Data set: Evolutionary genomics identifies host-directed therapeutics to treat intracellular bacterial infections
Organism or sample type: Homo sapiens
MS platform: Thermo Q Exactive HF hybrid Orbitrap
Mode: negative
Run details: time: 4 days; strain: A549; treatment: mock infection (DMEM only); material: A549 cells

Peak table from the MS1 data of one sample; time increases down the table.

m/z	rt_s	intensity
1454.0101	608	3.1e5
1458.0432	609	9.7e5
1484.0591	609	5.8e5
1480.0252	609	2.9e5
964.7271	609	2.6e5
753.6628	610	1.8e5
819.7072	610	1.8e5
776.6792	612	2.5e5
767.6788	612	2.2e5
780.6820	613	2.5e5
793.6947	614	5.0e5
862.7893	614	2.0e5
779.6790	614	4.9e5
968.6714	617	1.9e5
325.0167	622	1.8e5
223.9843	624	2.4e5
890.7114	624	2.2e5
581.5273	625	1.8e5
862.7893	626	2.3e5
350.1258	626	1.8e5
1095.9067	627	2.5e5
916.7263	627	2.1e5
1135.9387	628	2.1e5
1109.9222	628	3.2e5
967.7442	630	4.2e5
939.7235	630	2.9e5
563.5777	630	1.9e5
993.7612	631	3.8e5
966.7425	632	6.0e5
965.7390	632	3.7e5
992.7583	633	5.2e5
850.6362	636	2.5e5
410.1619	636	2.5e5
396.1461	637	2.8e5
919.7122	638	3.1e5
243.9530	639	2.4e5
835.6184	639	1.9e5
472.2405	640	3.8e5
849.6338	641	3.7e5
969.7598	641	2.8e5
